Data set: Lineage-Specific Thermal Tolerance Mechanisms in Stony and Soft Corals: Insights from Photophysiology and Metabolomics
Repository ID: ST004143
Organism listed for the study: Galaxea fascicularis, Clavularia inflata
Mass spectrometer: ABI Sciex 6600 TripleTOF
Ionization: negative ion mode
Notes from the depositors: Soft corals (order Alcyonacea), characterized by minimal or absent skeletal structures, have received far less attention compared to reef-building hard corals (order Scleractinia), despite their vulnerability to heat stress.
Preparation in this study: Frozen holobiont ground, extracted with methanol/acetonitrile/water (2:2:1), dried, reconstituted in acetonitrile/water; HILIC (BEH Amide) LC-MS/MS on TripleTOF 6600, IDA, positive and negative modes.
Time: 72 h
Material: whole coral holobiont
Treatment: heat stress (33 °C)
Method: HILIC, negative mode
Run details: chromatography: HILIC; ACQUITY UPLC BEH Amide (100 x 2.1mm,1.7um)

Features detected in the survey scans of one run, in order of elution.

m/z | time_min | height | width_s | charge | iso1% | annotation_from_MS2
385.123 | 1.82 | 9.1e4 | 45 | 1 | 21 |
221.066 | 1.83 | 1.8e5 | 10 | 1 | 11 |
292.067 | 1.84 | 4.5e5 | 12 | 1 | 13 |
524.282 | 1.84 | 9.0e4 | 8 | 1 | 32 |
852.606 | 1.84 | 4.7e4 | 10 | 1 | 54 |
103.003 | 1.85 | 1.3e5 | 13 | 1 | 3 |
337.070 | 1.85 | 8.9e4 | 13 | 1 | 15 |
432.105 | 1.85 | 7.6e4 | 13 | 1 | 23 |
358.160 | 1.85 | 6.5e4 | 12 | 1 | 20 |
148.007 | 1.87 | 9.5e4 | 22 | 1 | 7 |
462.116 | 1.87 | 7.0e4 | 13 | 1 | 27 |
335.222 | 1.90 | 2.8e5 | 3 | 1 | 23 | C20H31O4-
826.592 | 1.90 | 2.7e5 | 9 | 1 | 56 | C46H85NO9P-
812.554 | 1.90 | 1.3e5 | 8 | 1 | 53 |
726.548 | 1.90 | 9.4e4 | 7 | 1 | 47 | C41H77NO9 [M-H]-
870.584 | 1.90 | 8.5e4 | 9 | 1 | 54 | C47H85NO11P-
830.570 | 1.90 | 6.1e4 | 9 | 1 | 46 |
829.576 | 1.90 | 5.9e4 | 10 | - | - |
824.577 | 1.91 | 9.9e4 | 7 | 1 | 51 | C46H83NO9P-
712.534 | 1.93 | 6.1e4 | 6 | 1 | 44 | C40H75NO9 [M-H]-
333.205 | 1.94 | 5.8e4 | 5 | 1 | 20 |
619.370 | 1.98 | 3.1e5 | 11 | 1 | 45 |
931.539 | 1.99 | 6.7e4 | 27 | - | - |
617.354 | 2.00 | 8.5e4 | 10 | 1 | 34 |
279.065 | 2.02 | 2.3e5 | 29 | 1 | 15 |
309.119 | 2.02 | 8.6e4 | 12 | - | - |
591.339 | 2.05 | 3.3e5 | 11 | 1 | 35 |
345.019 | 2.06 | 8.3e4 | 8 | 1 | 17 |
172.006 | 2.10 | 1.7e5 | 9 | 1 | 11 | C6H6NO3S-
1069.552 | 2.12 | 6.9e4 | 7 | 1 | 66 |
464.311 | 2.14 | 8.4e4 | 72 | - | - | C23H47NO6P-
436.280 | 2.14 | 6.8e4 | 31 | - | - |
635.364 | 2.16 | 5.7e4 | 6 | 1 | 33 |
1017.570 | 2.19 | 6.5e4 | 6 | 1 | 66 |
936.572 | 2.20 | 7.2e4 | 4 | 1 | 64 |
657.244 | 2.20 | 5.6e4 | 6 | 1 | 33 |
957.554 | 2.21 | 8.2e4 | 5 | 1 | 59 |
621.268 | 2.21 | 6.9e4 | 6 | 1 | 33 |
930.606 | 2.22 | 7.1e4 | 4 | 1 | 66 |
309.131 | 2.25 | 6.1e4 | 9 | 1 | 18 |
